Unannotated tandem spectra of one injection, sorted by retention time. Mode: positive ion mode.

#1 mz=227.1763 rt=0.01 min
# VERY STRONG (>70%)
227.1746
# STRONG (30-70%)
100.1115 / 209.1641
# WEAK (<10%)
117.1376

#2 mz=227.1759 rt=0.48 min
# VERY STRONG (>70%)
227.1745
# STRONG (30-70%)
100.1115 / 209.1639
# WEAK (<10%)
83.0850 / 117.1375

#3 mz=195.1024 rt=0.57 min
# VERY STRONG (>70%)
195.0987
# MEDIUM (10-30%)
140.9709
# WEAK (<10%)
83.9649 / 101.8935 / 112.0333 / 114.9827 / 170.9443

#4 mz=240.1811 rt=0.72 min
# VERY STRONG (>70%)
195.1208
# STRONG (30-70%)
102.9145 / 179.9543 / 222.1955

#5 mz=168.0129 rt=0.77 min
# VERY STRONG (>70%)
144.9968
# MEDIUM (10-30%)
130.9812
# WEAK (<10%)
153.9973 / 168.0124

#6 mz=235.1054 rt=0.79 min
# VERY STRONG (>70%)
235.1042
# STRONG (30-70%)
151.0384
# MEDIUM (10-30%)
111.0530
# WEAK (<10%)
113.9632 / 131.9738 / 161.0956 / 175.0743 / 175.1103 / 175.1464 / 189.0897 / 189.1261 / 193.0845 / 193.1209 / 207.1007 / 211.9295 / 217.0844 / 217.1206 / 217.1579

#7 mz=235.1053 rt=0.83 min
# VERY STRONG (>70%)
235.1039
# STRONG (30-70%)
151.0385
# MEDIUM (10-30%)
111.0531
# WEAK (<10%)
131.9739 / 152.9888 / 174.9899 / 175.0741 / 175.1112 / 175.1479 / 179.1057 / 189.0892 / 189.1263 / 193.0011 / 193.0845 / 217.0839 / 217.1215 / 217.1568 / 227.0127

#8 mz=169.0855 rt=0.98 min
# VERY STRONG (>70%)
169.0845
# MEDIUM (10-30%)
109.0642 / 123.0799 / 127.0749 / 141.0538 / 141.0907 / 151.0748
# WEAK (<10%)
81.0692 / 95.0847 / 99.0432 / 109.0274 / 111.0433 / 123.0430 / 125.0587 / 127.0376 / 144.9962 / 145.9969 / 151.0375

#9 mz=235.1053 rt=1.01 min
# VERY STRONG (>70%)
235.1058
# STRONG (30-70%)
151.0382
# MEDIUM (10-30%)
111.0529 / 207.0529
# WEAK (<10%)
131.9736 / 159.1158 / 163.0271 / 175.0744 / 175.1111 / 181.0388 / 189.0426 / 189.0904 / 189.1263 / 189.1627 / 217.0842 / 217.1200 / 217.1579 / 225.0644

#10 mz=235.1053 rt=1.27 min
# VERY STRONG (>70%)
235.1064
# STRONG (30-70%)
151.0385
# MEDIUM (10-30%)
111.0531
# WEAK (<10%)
131.9735 / 159.1164 / 165.0540 / 175.0757 / 175.1109 / 175.1478 / 177.0906 / 189.0912 / 189.1266 / 193.0500 / 207.1014 / 217.0133 / 217.0854 / 217.1213 / 217.1577

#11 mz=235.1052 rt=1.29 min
# VERY STRONG (>70%)
235.1060
# STRONG (30-70%)
151.0384
# MEDIUM (10-30%)
111.0531
# WEAK (<10%)
147.1160 / 159.1162 / 175.0752 / 175.1115 / 175.1478 / 189.0907 / 189.1268 / 193.0850 / 193.1219 / 199.1478 / 217.0131 / 217.0483 / 217.0858 / 217.1210 / 217.1574

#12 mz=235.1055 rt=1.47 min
# VERY STRONG (>70%)
235.1052
# STRONG (30-70%)
151.0385
# MEDIUM (10-30%)
111.0532
# WEAK (<10%)
119.0851 / 161.0950 / 165.0903 / 175.0746 / 175.1107 / 179.1060 / 189.0903 / 189.1274 / 189.1631 / 193.0859 / 193.1215 / 217.0127 / 217.0855 / 217.1209 / 217.1569

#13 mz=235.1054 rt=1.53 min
# VERY STRONG (>70%)
235.1061
# STRONG (30-70%)
151.0384
# MEDIUM (10-30%)
111.0530
# WEAK (<10%)
133.1001 / 135.1160 / 159.1163 / 175.0743 / 175.1112 / 189.0530 / 189.0909 / 189.1269 / 189.1622 / 193.1214 / 207.1003 / 217.0115 / 217.0847 / 217.1206 / 217.1580

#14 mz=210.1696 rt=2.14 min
# VERY STRONG (>70%)
210.1660
# STRONG (30-70%)
192.1008
# MEDIUM (10-30%)
96.0802 / 164.1053 / 166.0489 / 182.0803 / 192.0640 / 192.1373
# WEAK (<10%)
55.9669 / 87.0658 / 93.9848 / 97.0833 / 101.1144 / 150.0535 / 162.8833 / 178.0491 / 182.8396 / 205.0364

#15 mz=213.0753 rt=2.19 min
# VERY STRONG (>70%)
167.0697
# STRONG (30-70%)
195.0643 / 213.0729
# MEDIUM (10-30%)
121.0641 / 125.0593 / 149.0591 / 151.0749 / 153.0543
# WEAK (<10%)
109.0646 / 111.0436 / 135.0443 / 139.0750 / 153.0900 / 153.1017 / 177.0544 / 177.0901 / 185.0955 / 195.1012

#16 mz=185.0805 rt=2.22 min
# VERY STRONG (>70%)
125.0591
# STRONG (30-70%)
139.0747 / 167.0695 / 185.0822
# MEDIUM (10-30%)
97.0642
# WEAK (<10%)
71.0490 / 95.0486 / 111.0437 / 111.0801 / 115.0381 / 121.0645 / 127.0385 / 141.0540 / 143.0697 / 149.0592 / 153.0542 / 157.0641 / 157.1007

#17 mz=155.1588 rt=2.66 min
# VERY STRONG (>70%)
121.0977 / 155.1587
# MEDIUM (10-30%)
91.0538 / 92.0601
# WEAK (<10%)
109.0644 / 137.0594

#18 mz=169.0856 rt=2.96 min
# VERY STRONG (>70%)
169.0872
# STRONG (30-70%)
109.0643 / 141.0541
# MEDIUM (10-30%)
81.0694 / 99.0799 / 111.0435 / 123.0799 / 127.0748 / 141.0906 / 151.0748
# WEAK (<10%)
95.0850 / 99.0433 / 105.0692 / 109.0278 / 126.0305 / 133.0641 / 151.0381 / 154.0255

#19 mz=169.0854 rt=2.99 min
# VERY STRONG (>70%)
169.0869
# STRONG (30-70%)
109.0642 / 141.0904
# MEDIUM (10-30%)
81.0694 / 99.0798 / 111.0434 / 123.0798 / 141.0540 / 151.0747
# WEAK (<10%)
95.0486 / 95.0849 / 99.0438 / 109.0277 / 123.0433 / 125.0589 / 126.0304 / 127.0748 / 154.0255

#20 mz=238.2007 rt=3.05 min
# VERY STRONG (>70%)
220.1683
# STRONG (30-70%)
220.0940 / 220.1319
# MEDIUM (10-30%)
59.8868 / 74.9453 / 86.9318 / 101.0595 / 125.8785 / 152.9756 / 178.0861 / 192.0650 / 192.1013 / 196.1327 / 202.7783 / 206.0805 / 206.1193 / 206.1538 / 210.1128

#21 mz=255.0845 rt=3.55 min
# VERY STRONG (>70%)
195.0621
# STRONG (30-70%)
255.0834
# WEAK (<10%)
195.1003 / 209.1162 / 219.1006 / 237.1104

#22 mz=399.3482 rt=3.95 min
# VERY STRONG (>70%)
182.1897
# WEAK (<10%)
59.0695 / 71.0746 / 73.0722 / 77.8819 / 86.0229 / 93.0553 / 105.8965 / 113.9094 / 146.0483 / 157.0106 / 187.8164 / 212.2698 / 244.7769 / 381.1103

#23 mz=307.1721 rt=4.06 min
# VERY STRONG (>70%)
185.1358 / 307.1722
# WEAK (<10%)
186.1391

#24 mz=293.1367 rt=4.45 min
# VERY STRONG (>70%)
293.1348
# WEAK (<10%)
171.1191 / 189.0893 / 205.0840 / 219.0987 / 231.1349 / 233.0422 / 233.0785 / 233.1155 / 235.0932 / 247.0941 / 247.1316 / 249.1078 / 257.1160 / 261.0751 / 275.0895 / 275.1260 / 275.2184

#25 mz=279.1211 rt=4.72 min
# VERY STRONG (>70%)
279.1190
# WEAK (<10%)
191.0698 / 201.0903 / 205.0852 / 205.1220 / 219.0658 / 219.1002 / 219.1382 / 221.1147 / 233.0795 / 233.1158 / 233.1529 / 243.1372 / 247.0600 / 261.1101 / 261.1461

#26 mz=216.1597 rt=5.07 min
# VERY STRONG (>70%)
198.2209
# STRONG (30-70%)
134.0727
# MEDIUM (10-30%)
68.0644 / 68.0791 / 99.1268 / 104.8872 / 117.1564 / 132.0880 / 188.0710 / 188.1058

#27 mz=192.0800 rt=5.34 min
# VERY STRONG (>70%)
192.0797
# STRONG (30-70%)
169.0640
# WEAK (<10%)
145.0641 / 160.0750 / 174.0897

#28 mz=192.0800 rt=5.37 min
# VERY STRONG (>70%)
192.0799
# MEDIUM (10-30%)
169.0641
# WEAK (<10%)
127.1113 / 168.9777 / 174.0905

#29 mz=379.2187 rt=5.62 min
# VERY STRONG (>70%)
379.2162
# MEDIUM (10-30%)
191.1149 / 210.1093
# WEAK (<10%)
192.0986 / 193.0826 / 195.0981 / 209.0778 / 209.1261 / 211.0927 / 235.0935 / 249.1078 / 263.1252 / 291.1549 / 319.1506 / 333.1656 / 335.1797 / 361.1593 / 361.2017

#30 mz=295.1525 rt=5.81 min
# VERY STRONG (>70%)
295.1506
# MEDIUM (10-30%)
277.1400
# WEAK (<10%)
177.0884 / 207.1345 / 217.1203 / 221.0432 / 221.1143 / 235.0944 / 235.1298 / 237.1087 / 249.0731 / 249.1457 / 251.1046 / 253.0845 / 259.1309 / 263.1254 / 267.0632 / 267.1006

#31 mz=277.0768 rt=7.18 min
# VERY STRONG (>70%)
277.0765
# WEAK (<10%)
100.0388 / 123.0411 / 163.0725 / 165.0519 / 165.0782 / 184.1325 / 217.0394 / 217.1217 / 231.1733 / 249.0909 / 259.1307 / 259.1682

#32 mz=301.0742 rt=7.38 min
# VERY STRONG (>70%)
301.0729
# STRONG (30-70%)
240.2313
# MEDIUM (10-30%)
283.0742
# WEAK (<10%)
213.0909 / 227.1058 / 241.0850 / 241.1216 / 255.1004 / 255.1368 / 255.1741 / 259.0958 / 269.0786 / 273.1115 / 273.1470 / 283.1008 / 283.1309 / 283.1678 / 283.2037

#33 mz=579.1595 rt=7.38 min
# VERY STRONG (>70%)
301.0740
# MEDIUM (10-30%)
209.0780 / 279.0803
# WEAK (<10%)
54.9026 / 57.9244 / 58.0416 / 73.8802 / 76.9645 / 153.0191 / 169.1227 / 187.0941 / 195.7645 / 275.1626 / 315.1168 / 319.0847 / 323.1439 / 485.5711 / 565.4938

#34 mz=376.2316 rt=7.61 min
# VERY STRONG (>70%)
113.0590 / 155.0670 / 213.1089
# STRONG (30-70%)
172.0697 / 297.0901
# MEDIUM (10-30%)
97.0257 / 139.0730 / 197.1145 / 271.1518
# WEAK (<10%)
65.9167 / 90.8890 / 140.0366 / 223.0206 / 292.0807 / 313.0869 / 331.1502 / 356.0361 / 358.2357

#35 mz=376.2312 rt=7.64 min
# VERY STRONG (>70%)
155.0673 / 213.1091
# STRONG (30-70%)
172.0700 / 297.0902
# MEDIUM (10-30%)
97.0253 / 113.0585 / 197.1141 / 271.1504 / 313.0827 / 344.1893 / 358.2324
# WEAK (<10%)
78.0726 / 135.8853 / 139.0716 / 149.9920 / 269.2522 / 284.2760 / 292.0812

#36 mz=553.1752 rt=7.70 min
# VERY STRONG (>70%)
287.0847 / 289.0804
# MEDIUM (10-30%)
288.0875
# WEAK (<10%)
123.0418 / 179.0678 / 186.0600 / 209.0782 / 249.1450 / 253.1033 / 267.1200 / 272.2083 / 293.2821 / 309.1680 / 349.2039 / 365.1557 / 379.1718 / 496.3245 / 508.7065

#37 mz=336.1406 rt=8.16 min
# VERY STRONG (>70%)
222.0859 / 233.1133
# MEDIUM (10-30%)
54.9829 / 100.1396 / 105.0304 / 134.0324 / 134.8812 / 138.0906 / 149.0928 / 167.8377 / 190.0955 / 203.1035 / 318.2065 / 318.2380 / 330.9772 / 331.0141
# WEAK (<10%)
96.1309 / 183.9266

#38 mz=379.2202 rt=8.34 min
# VERY STRONG (>70%)
149.0946 / 291.1574 / 319.1874 / 321.1664
# STRONG (30-70%)
109.1008 / 123.0797 / 137.0953 / 139.0744 / 153.0904 / 163.0735 / 175.0738 / 195.0988 / 207.0987 / 207.1363 / 261.1821 / 333.2033 / 335.2161 / 347.1802

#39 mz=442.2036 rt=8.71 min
# VERY STRONG (>70%)
125.0567
# MEDIUM (10-30%)
181.0831
# WEAK (<10%)
111.0412 / 123.0414 / 130.1087 / 155.0839 / 185.0281 / 191.1042 / 197.0787 / 198.0858 / 230.0756 / 319.9094 / 319.9487 / 353.1488 / 373.2581 / 381.0893 / 431.9958

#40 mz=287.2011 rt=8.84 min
# VERY STRONG (>70%)
287.1996
# STRONG (30-70%)
227.1424
# MEDIUM (10-30%)
213.1268 / 269.1891
# WEAK (<10%)
85.0644 / 131.0848 / 171.0798 / 187.1109 / 209.1321 / 226.1347 / 241.1587 / 241.1941 / 245.1527 / 251.1779 / 269.1546

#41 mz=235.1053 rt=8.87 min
# VERY STRONG (>70%)
235.1056
# STRONG (30-70%)
151.0387
# MEDIUM (10-30%)
111.0533
# WEAK (<10%)
152.0419

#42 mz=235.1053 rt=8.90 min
# VERY STRONG (>70%)
235.1055
# STRONG (30-70%)
151.0386
# MEDIUM (10-30%)
111.0532
# WEAK (<10%)
152.0419

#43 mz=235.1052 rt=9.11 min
# VERY STRONG (>70%)
235.1056
# STRONG (30-70%)
151.0385
# MEDIUM (10-30%)
111.0531
# WEAK (<10%)
133.1006 / 147.1161 / 175.1111 / 175.1474 / 177.1267 / 189.1633 / 217.1220 / 217.1579 / 217.1946

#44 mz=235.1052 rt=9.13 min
# VERY STRONG (>70%)
235.1056
# STRONG (30-70%)
151.0384
# MEDIUM (10-30%)
111.0531
# WEAK (<10%)
133.1008 / 159.1161 / 175.1113 / 175.1475 / 189.1632 / 191.1421 / 199.1471 / 217.1581 / 217.1936

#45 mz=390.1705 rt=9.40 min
# VERY STRONG (>70%)
390.1671
# MEDIUM (10-30%)
156.1376 / 245.0859 / 372.2533 / 383.9975
# WEAK (<10%)
55.9763 / 86.9677 / 95.9457 / 97.8962 / 101.8636 / 131.1352 / 136.0462 / 159.1049 / 193.0825 / 274.7697 / 358.2003 / 361.3049

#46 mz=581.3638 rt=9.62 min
# VERY STRONG (>70%)
581.3693
# MEDIUM (10-30%)
211.0926 / 393.2218
# WEAK (<10%)
123.0156 / 123.0411 / 137.0584 / 193.0830 / 227.1258 / 240.0702 / 266.1808 / 279.1305 / 371.2419 / 437.2115 / 451.2635 / 501.9114

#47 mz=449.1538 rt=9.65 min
# VERY STRONG (>70%)
421.1320 / 426.1377 / 444.1479
# MEDIUM (10-30%)
403.1216 / 408.1247 / 449.1484
# WEAK (<10%)
95.0846 / 107.0848 / 109.1003 / 121.1000 / 133.1001 / 145.1004 / 147.1152 / 223.1295 / 237.1460 / 243.0449 / 383.0964 / 385.1135

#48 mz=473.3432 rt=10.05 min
# VERY STRONG (>70%)
473.3429
# WEAK (<10%)
437.2874

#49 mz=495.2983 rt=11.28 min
# VERY STRONG (>70%)
495.2940
# MEDIUM (10-30%)
383.1381 / 439.2004
# WEAK (<10%)
65.9580 / 91.9951 / 109.1504 / 122.1108 / 134.9063 / 144.8800 / 238.2883 / 327.0753 / 434.0301

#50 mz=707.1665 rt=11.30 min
# VERY STRONG (>70%)
707.1657
# WEAK (<10%)
105.9629 / 108.9426 / 127.1365 / 177.9129 / 178.9774 / 197.8392 / 203.0869 / 263.1110 / 306.6769 / 344.0672 / 365.2585 / 411.0987 / 423.1969 / 439.7533 / 469.3904 / 504.3294 / 533.3790

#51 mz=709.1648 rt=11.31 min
# VERY STRONG (>70%)
709.1656
# WEAK (<10%)
55.8922 / 77.0411 / 80.9115 / 93.0558 / 117.0326 / 129.0144 / 129.9620 / 142.9690 / 145.9884 / 160.1849 / 171.9794 / 174.2004 / 252.9503 / 261.2194 / 409.0913 / 447.0367 / 552.3259

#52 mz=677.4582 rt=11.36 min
# VERY STRONG (>70%)
677.4510
# STRONG (30-70%)
421.2176 / 505.3490
# MEDIUM (10-30%)
195.0986 / 211.0935 / 489.3529
# WEAK (<10%)
79.9308 / 96.9775 / 181.0837 / 227.1267 / 271.2241 / 281.9919 / 321.7123 / 467.3693 / 483.3648 / 525.1931 / 544.4742 / 557.3974

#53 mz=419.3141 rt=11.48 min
# VERY STRONG (>70%)
149.0228
# STRONG (30-70%)
71.0859 / 85.1008
# MEDIUM (10-30%)
419.3177
# WEAK (<10%)
57.0704 / 63.0113 / 70.0075 / 77.9464 / 107.0524 / 107.8759 / 122.9477 / 307.3631

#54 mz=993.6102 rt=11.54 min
# VERY STRONG (>70%)
993.6081
# MEDIUM (10-30%)
481.2748 / 535.3177 / 681.3703
# WEAK (<10%)
57.0169 / 75.9550 / 149.0965 / 197.8309 / 284.0656 / 313.2352 / 320.2835 / 352.1699 / 385.1725 / 395.3256 / 564.8386 / 647.3921 / 735.4235 / 838.9189

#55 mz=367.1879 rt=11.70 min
# VERY STRONG (>70%)
142.9380 / 367.1862
# WEAK (<10%)
160.9484 / 195.0618

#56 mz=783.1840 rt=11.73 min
# VERY STRONG (>70%)
783.1830
# WEAK (<10%)
55.0732 / 72.0999 / 85.0439 / 92.0732 / 118.8755 / 152.1087 / 178.1204 / 256.2899 / 352.9690 / 537.6829 / 684.2058 / 735.6371

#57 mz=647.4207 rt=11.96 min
# VERY STRONG (>70%)
647.4160
# STRONG (30-70%)
535.2952
# MEDIUM (10-30%)
479.2333 / 591.3562
# WEAK (<10%)
59.0160 / 65.0729 / 68.9309 / 103.1058 / 112.0606 / 152.0222 / 154.9274 / 234.0353 / 285.9398 / 385.1781 / 393.7214 / 423.1696 / 466.2138

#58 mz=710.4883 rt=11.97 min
# VERY STRONG (>70%)
276.2675
# STRONG (30-70%)
535.2969 / 591.3553 / 647.4190
# MEDIUM (10-30%)
248.2358 / 259.2421 / 479.2272 / 497.2413 / 553.3039
# WEAK (<10%)
82.0106 / 129.0900 / 161.0519 / 199.1671 / 243.0479 / 272.2560 / 294.2793 / 295.1062 / 400.7640

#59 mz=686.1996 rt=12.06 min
# VERY STRONG (>70%)
359.0273 / 361.0250
# STRONG (30-70%)
91.0569 / 167.0549 / 239.0941 / 357.0666 / 360.0275
# MEDIUM (10-30%)
149.0451 / 225.0422 / 240.0955 / 241.0912 / 299.0596 / 301.0583 / 355.0687 / 356.0699 / 431.0862
# WEAK (<10%)
227.0381 / 420.9921

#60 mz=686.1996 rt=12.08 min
# VERY STRONG (>70%)
359.0271 / 361.0252
# STRONG (30-70%)
91.0569 / 167.0548 / 239.0943 / 360.0278
# MEDIUM (10-30%)
225.0424 / 240.0946 / 241.0925 / 299.0602 / 355.0690 / 356.0691 / 357.0670 / 431.0859
# WEAK (<10%)
149.0443 / 227.0398 / 301.0584 / 341.0172

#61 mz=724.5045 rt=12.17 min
# VERY STRONG (>70%)
511.2592 / 567.3201
# STRONG (30-70%)
495.2647 / 623.3840
# MEDIUM (10-30%)
439.2008 / 551.3288
# WEAK (<10%)
68.8821 / 212.8982 / 237.0172 / 280.2027 / 360.2094 / 524.8226 / 529.2703 / 549.3104 / 563.4401 / 679.4402 / 709.7520 / 710.3893

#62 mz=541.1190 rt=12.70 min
# VERY STRONG (>70%)
541.1180
# WEAK (<10%)
93.0268 / 104.1204 / 165.1849 / 217.8578 / 302.2607 / 305.9305 / 347.0284 / 362.7775 / 375.9116 / 386.7751 / 390.7610 / 458.4271 / 458.5514 / 465.0615 / 475.8208 / 512.2946 / 536.6240

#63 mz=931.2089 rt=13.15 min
# VERY STRONG (>70%)
931.2208
# WEAK (<10%)
53.9828 / 82.9525 / 99.8985 / 131.9452 / 139.8941 / 153.1100 / 171.8092 / 174.8231 / 197.8424 / 289.0840 / 292.3544 / 762.5887 / 822.8403 / 885.2021 / 895.2577 / 913.4224

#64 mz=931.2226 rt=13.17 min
# VERY STRONG (>70%)
931.2209
# WEAK (<10%)
57.8903 / 58.0416 / 86.9887 / 95.9711 / 129.1264 / 145.0109 / 165.9509 / 197.0266 / 202.1660 / 234.0933 / 271.8035 / 398.1750 / 435.1014 / 488.9690 / 589.1735 / 855.5617 / 866.5401

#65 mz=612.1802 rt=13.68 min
# VERY STRONG (>70%)
357.0666
# STRONG (30-70%)
91.0568 / 167.0549 / 239.0941 / 299.0605 / 301.0581 / 355.0687 / 356.0692
# MEDIUM (10-30%)
240.0948 / 241.0911 / 285.0083 / 287.0095 / 300.0613 / 303.0190 / 305.0183 / 373.0782 / 375.0774 / 420.9916

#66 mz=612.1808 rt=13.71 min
# VERY STRONG (>70%)
357.0663
# STRONG (30-70%)
91.0568 / 239.0940 / 299.0603 / 301.0580 / 355.0683 / 356.0687
# MEDIUM (10-30%)
167.0547 / 240.0947 / 241.0909 / 285.0081 / 287.0096 / 300.0612 / 303.0186 / 373.0783 / 375.0769 / 420.9911
# WEAK (<10%)
305.0183

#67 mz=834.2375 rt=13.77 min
# VERY STRONG (>70%)
239.0940 / 299.0606 / 355.0682
# STRONG (30-70%)
167.0547 / 300.0615 / 301.0574 / 356.0683 / 357.0666 / 359.0263
# MEDIUM (10-30%)
91.0570 / 149.0442 / 225.0424 / 240.0961 / 241.0906 / 285.0084 / 361.0228 / 373.0819 / 375.0767

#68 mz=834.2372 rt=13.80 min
# VERY STRONG (>70%)
239.0942 / 299.0608 / 355.0683
# STRONG (30-70%)
167.0547 / 300.0620 / 301.0594 / 356.0694 / 357.0666 / 359.0269
# MEDIUM (10-30%)
91.0568 / 149.0447 / 225.0418 / 240.0956 / 241.0916 / 344.9756 / 360.0256 / 361.0237 / 373.0789

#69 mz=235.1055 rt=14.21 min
# VERY STRONG (>70%)
235.1058
# STRONG (30-70%)
151.0384
# MEDIUM (10-30%)
111.0531
# WEAK (<10%)
131.9734 / 133.1004 / 147.1158 / 161.0956 / 175.1116 / 189.1279 / 193.1219 / 198.8980 / 208.8827 / 211.9262 / 217.0859 / 217.1217 / 217.1578 / 224.8982 / 226.8926

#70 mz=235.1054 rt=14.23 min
# VERY STRONG (>70%)
235.1060
# STRONG (30-70%)
151.0385
# MEDIUM (10-30%)
111.0531
# WEAK (<10%)
113.9633 / 131.9736 / 161.0952 / 175.1117 / 175.1481 / 189.1636 / 193.1216 / 211.9271 / 217.0853 / 217.1225 / 217.1573 / 226.8933

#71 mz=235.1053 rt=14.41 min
# VERY STRONG (>70%)
235.1058
# STRONG (30-70%)
151.0383
# MEDIUM (10-30%)
111.0530
# WEAK (<10%)
113.9637 / 131.9739 / 133.1010 / 165.0909 / 175.1120 / 175.1478 / 179.1067 / 189.0909 / 189.1273 / 199.1483 / 207.1009 / 211.9270 / 217.0859 / 217.1221 / 217.1581

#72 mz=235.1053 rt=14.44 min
# VERY STRONG (>70%)
235.1057
# STRONG (30-70%)
151.0383
# MEDIUM (10-30%)
111.0530
# WEAK (<10%)
95.0852 / 113.9632 / 131.9739 / 135.0793 / 175.0751 / 175.1114 / 189.0914 / 189.1273 / 189.1633 / 211.9279 / 217.0849 / 217.1214 / 217.1581 / 226.8934

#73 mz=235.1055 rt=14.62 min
# VERY STRONG (>70%)
235.1062
# STRONG (30-70%)
151.0385
# MEDIUM (10-30%)
111.0532
# WEAK (<10%)
131.9733 / 133.0995 / 147.1152 / 161.0957 / 175.1098 / 175.1467 / 189.0888 / 189.1257 / 193.1204 / 199.1467 / 217.0845 / 217.1213 / 217.1569

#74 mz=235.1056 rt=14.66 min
# VERY STRONG (>70%)
235.1061
# STRONG (30-70%)
151.0385
# MEDIUM (10-30%)
111.0531
# WEAK (<10%)
147.1162 / 175.0753 / 175.1117 / 175.1482 / 177.1269 / 179.1060 / 189.0909 / 189.1275 / 189.1640 / 193.0859 / 193.1217 / 211.9269 / 217.0855 / 217.1205 / 217.1589

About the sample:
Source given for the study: environmental samples
Acquired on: LTQ Orbitrap Elite
Sample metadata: material: sea spray aerosol on filter
Title: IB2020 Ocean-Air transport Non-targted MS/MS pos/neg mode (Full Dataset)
